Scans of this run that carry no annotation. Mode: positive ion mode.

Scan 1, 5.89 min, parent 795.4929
| m/z | rel. int. |
|---|---|
| 116.9687 | 8 |
| 195.0359 | 73 |
| 355.2800 | 10 |
| 358.3098 | 51 |
| 394.3683 | 9 |
| 471.3972 | 98 |
| 583.4503 | 46 |
| 601.4596 | 27 |
| 601.4862 | 10 |
| 606.5385 | 10 |
| 652.5385 | 31 |
| 778.5562 | 11 |
| 778.5809 | 20 |
| 795.4863 | 100 |

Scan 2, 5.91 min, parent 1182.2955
| m/z | rel. int. |
|---|---|
| 603.5314 | 91 |
| 604.5351 | 11 |
| 627.5328 | 1 |
| 628.5352 | 1 |
| 763.5554 | 1 |
| 788.5386 | 100 |
| 789.5438 | 13 |
| 812.5461 | 2 |

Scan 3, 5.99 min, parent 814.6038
| m/z | rel. int. |
|---|---|
| 184.0736 | 14 |
| 341.3054 | 2 |
| 342.3086 | 2 |
| 343.3115 | 1 |
| 627.5319 | 7 |
| 628.5364 | 9 |
| 629.5450 | 100 |
| 673.5056 | 1 |
| 756.5520 | 92 |

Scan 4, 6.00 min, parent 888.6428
| m/z | rel. int. |
|---|---|
| 184.0736 | 11 |
| 604.5406 | 2 |
| 628.5374 | 5 |
| 703.5626 | 12 |
| 756.6222 | 1 |
| 789.5355 | 2 |
| 790.6407 | 1 |
| 828.4845 | 1 |
| 830.5673 | 100 |
| 854.5836 | 1 |

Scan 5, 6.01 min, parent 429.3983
| m/z | rel. int. |
|---|---|
| 67.0518 | 6 |
| 81.0727 | 11 |
| 163.1141 | 30 |
| 165.0880 | 50 |
| 179.1066 | 8 |
| 191.1105 | 11 |
| 195.0285 | 5 |
| 205.1250 | 6 |
| 268.2513 | 13 |
| 268.9508 | 13 |
| 371.0458 | 52 |
| 383.3240 | 69 |
| 411.3808 | 100 |
| 429.4012 | 16 |

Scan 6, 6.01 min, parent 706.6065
| m/z | rel. int. |
|---|---|
| 86.0970 | 1 |
| 124.9993 | 3 |
| 184.0731 | 100 |
| 185.0762 | 24 |
| 186.0771 | 21 |
| 187.0793 | 3 |
| 563.4977 | 2 |
| 688.5635 | 2 |
| 704.3358 | 1 |

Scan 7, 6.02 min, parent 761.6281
| m/z | rel. int. |
|---|---|
| 184.0727 | 36 |
| 185.0752 | 1 |
| 620.5296 | 1 |
| 685.5657 | 1 |
| 703.5721 | 100 |

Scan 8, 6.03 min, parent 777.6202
| m/z | rel. int. |
|---|---|
| 184.0726 | 5 |
| 591.5322 | 11 |
| 592.5355 | 100 |
| 719.5375 | 4 |

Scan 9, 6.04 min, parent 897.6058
| m/z | rel. int. |
|---|---|
| 184.0727 | 18 |
| 637.5555 | 1 |
| 703.5717 | 100 |
| 782.6410 | 2 |
| 800.6074 | 2 |
| 863.6040 | 1 |
| 880.5880 | 2 |
| 897.5958 | 28 |

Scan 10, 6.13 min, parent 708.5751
| m/z | rel. int. |
|---|---|
| 86.0973 | 2 |
| 125.0002 | 4 |
| 184.0738 | 100 |
| 185.0765 | 41 |
| 186.0780 | 20 |
| 579.5252 | 3 |
| 706.2720 | 4 |

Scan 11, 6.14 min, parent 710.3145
| m/z | rel. int. |
|---|---|
| 71.0705 | 3 |
| 86.0997 | 4 |
| 125.0009 | 4 |
| 184.0735 | 100 |
| 185.0768 | 53 |
| 186.0780 | 63 |
| 187.0813 | 8 |
| 451.2985 | 4 |
| 569.4824 | 10 |
| 612.4946 | 3 |
| 708.5255 | 7 |

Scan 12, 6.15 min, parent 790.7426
| m/z | rel. int. |
|---|---|
| 184.0729 | 5 |
| 369.3520 | 100 |
| 386.3783 | 2 |
| 387.3625 | 1 |
| 404.3889 | 31 |
| 603.5325 | 4 |
| 604.5337 | 6 |
| 605.5415 | 40 |
| 649.5173 | 14 |
| 790.7405 | 1 |

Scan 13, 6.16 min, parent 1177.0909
| m/z | rel. int. |
|---|---|
| 369.3513 | 97 |
| 386.3770 | 4 |
| 387.3613 | 1 |
| 404.3887 | 100 |
| 790.7419 | 42 |

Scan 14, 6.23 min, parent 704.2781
| m/z | rel. int. |
|---|---|
| 86.0971 | 1 |
| 124.9997 | 3 |
| 184.0734 | 100 |
| 185.0760 | 15 |
| 282.2795 | 14 |
| 310.3094 | 2 |
| 563.4969 | 3 |
| 578.5059 | 2 |
| 578.5308 | 4 |
| 685.5743 | 2 |
| 686.5678 | 2 |
| 687.4973 | 1 |
| 702.3051 | 1 |
| 702.3279 | 1 |

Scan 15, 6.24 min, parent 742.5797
| m/z | rel. int. |
|---|---|
| 184.0732 | 20 |
| 250.2537 | 4 |
| 262.2523 | 17 |
| 532.5139 | 4 |
| 544.5073 | 30 |
| 562.5154 | 33 |
| 599.4991 | 11 |
| 600.5045 | 14 |
| 601.5083 | 100 |
| 627.5314 | 4 |
| 724.5701 | 84 |
| 732.5530 | 15 |
| 733.5633 | 6 |
| 734.5562 | 7 |

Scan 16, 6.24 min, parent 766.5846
| m/z | rel. int. |
|---|---|
| 184.0729 | 83 |
| 185.0773 | 6 |
| 186.0753 | 3 |
| 338.2756 | 2 |
| 403.2874 | 2 |
| 581.5394 | 4 |
| 623.5124 | 5 |
| 624.5031 | 10 |
| 625.5083 | 68 |
| 707.5405 | 17 |
| 708.5397 | 100 |
| 732.5544 | 4 |
| 733.5645 | 3 |
| 764.1272 | 2 |

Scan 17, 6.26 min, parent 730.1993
| m/z | rel. int. |
|---|---|
| 86.0975 | 1 |
| 124.9997 | 3 |
| 184.0730 | 100 |
| 185.0762 | 9 |
| 308.2929 | 1 |
| 310.3117 | 2 |
| 589.5117 | 5 |
| 671.4788 | 1 |
| 706.5383 | 1 |
| 712.5771 | 2 |
| 727.5705 | 1 |
| 728.5165 | 3 |

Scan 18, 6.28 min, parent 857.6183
| m/z | rel. int. |
|---|---|
| 184.0725 | 34 |
| 313.2725 | 28 |
| 339.2895 | 20 |
| 563.5392 | 97 |
| 579.5071 | 4 |
| 581.5497 | 98 |
| 758.1859 | 6 |
| 758.5565 | 5 |
| 758.5861 | 6 |
| 760.6265 | 100 |
| 791.6598 | 8 |
| 807.5663 | 4 |
| 839.7136 | 4 |
| 840.5901 | 61 |

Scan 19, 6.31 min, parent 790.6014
| m/z | rel. int. |
|---|---|
| 184.0733 | 5 |
| 265.2527 | 2 |
| 267.2673 | 1 |
| 339.2892 | 2 |
| 341.3043 | 2 |
| 352.2845 | 3 |
| 369.3517 | 1 |
| 603.6100 | 2 |
| 605.5460 | 100 |
| 649.5154 | 1 |
| 732.5511 | 28 |

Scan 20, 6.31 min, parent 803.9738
| m/z | rel. int. |
|---|---|
| 184.0734 | 91 |
| 265.2534 | 7 |
| 352.2884 | 16 |
| 605.5501 | 100 |
| 618.5489 | 28 |
| 621.4809 | 11 |
| 641.6378 | 7 |
| 732.5327 | 6 |
| 732.5624 | 9 |
| 745.5599 | 7 |
| 782.5692 | 43 |
| 783.5692 | 51 |
| 784.5750 | 7 |
| 785.5801 | 6 |

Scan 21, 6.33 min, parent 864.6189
| m/z | rel. int. |
|---|---|
| 184.0730 | 12 |
| 679.5630 | 3 |
| 766.6426 | 3 |
| 784.6524 | 1 |
| 806.5670 | 100 |
| 864.6158 | 20 |

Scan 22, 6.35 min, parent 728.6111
| m/z | rel. int. |
|---|---|
| 184.0724 | 2 |
| 262.2525 | 19 |
| 263.2559 | 19 |
| 264.2606 | 8 |
| 529.5143 | 3 |
| 530.5177 | 9 |
| 546.5185 | 4 |
| 547.5235 | 11 |
| 548.5301 | 30 |
| 566.5441 | 5 |
| 587.5030 | 28 |
| 707.5270 | 2 |
| 709.5752 | 2 |
| 710.5811 | 100 |

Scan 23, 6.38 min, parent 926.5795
| m/z | rel. int. |
|---|---|
| 184.0730 | 11 |
| 732.5516 | 100 |
| 926.5794 | 25 |

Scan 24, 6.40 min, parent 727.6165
| m/z | rel. int. |
|---|---|
| 250.2545 | 2 |
| 262.2535 | 22 |
| 263.2567 | 16 |
| 280.2642 | 2 |
| 281.2680 | 2 |
| 517.5161 | 2 |
| 528.5162 | 2 |
| 529.5168 | 12 |
| 531.5340 | 2 |
| 546.5248 | 8 |
| 547.5281 | 40 |
| 565.5398 | 6 |
| 708.5773 | 1 |
| 709.5802 | 100 |

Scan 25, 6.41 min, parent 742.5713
| m/z | rel. int. |
|---|---|
| 184.0732 | 22 |
| 313.2749 | 2 |
| 314.2780 | 3 |
| 315.2793 | 2 |
| 562.5214 | 1 |
| 599.4999 | 5 |
| 600.5059 | 8 |
| 601.5082 | 51 |
| 627.5344 | 3 |
| 724.5714 | 2 |
| 725.5189 | 1 |
| 734.5604 | 1 |
| 742.5623 | 100 |

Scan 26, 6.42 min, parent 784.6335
| m/z | rel. int. |
|---|---|
| 125.0002 | 3 |
| 184.0739 | 100 |
| 185.0768 | 36 |
| 186.0780 | 15 |
| 782.0604 | 6 |

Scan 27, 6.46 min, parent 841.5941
| m/z | rel. int. |
|---|---|
| 184.0731 | 6 |
| 655.5662 | 4 |
| 656.5687 | 42 |
| 699.5339 | 7 |
| 700.5381 | 100 |
| 782.5717 | 4 |
| 783.5726 | 53 |

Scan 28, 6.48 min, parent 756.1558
| m/z | rel. int. |
|---|---|
| 184.0721 | 100 |
| 262.2489 | 20 |
| 558.5206 | 33 |
| 576.5324 | 25 |
| 594.5438 | 8 |
| 694.5208 | 12 |
| 732.5381 | 16 |
| 734.5610 | 7 |
| 735.5635 | 9 |
| 738.5860 | 57 |
| 738.6221 | 15 |
| 739.5344 | 9 |
| 753.5894 | 11 |
| 754.5250 | 12 |

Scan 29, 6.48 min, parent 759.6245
| m/z | rel. int. |
|---|---|
| 86.0966 | 4 |
| 124.9985 | 9 |
| 166.0611 | 2 |
| 184.0716 | 100 |
| 184.8493 | 3 |
| 184.9615 | 7 |
| 185.0741 | 37 |
| 479.3303 | 1 |
| 496.3388 | 2 |
| 497.3408 | 3 |
| 503.3291 | 2 |
| 576.5051 | 2 |
| 605.5461 | 2 |
| 757.1405 | 16 |

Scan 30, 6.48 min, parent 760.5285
| m/z | rel. int. |
|---|---|
| 86.0959 | 2 |
| 124.9985 | 5 |
| 184.0719 | 100 |
| 185.0750 | 49 |
| 186.0762 | 22 |
| 376.2585 | 2 |
| 385.2736 | 4 |
| 606.5548 | 2 |
| 758.1321 | 9 |

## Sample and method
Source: Mus musculus
Material: sciatic nerve
Method: QTOF positive mode
Strain: BKS (C57BLKS/J)
Genotype: db/+ heterozygote
Treatment: high-fat diet (54% kcal lard)
Time: 36 weeks of age
Dataset: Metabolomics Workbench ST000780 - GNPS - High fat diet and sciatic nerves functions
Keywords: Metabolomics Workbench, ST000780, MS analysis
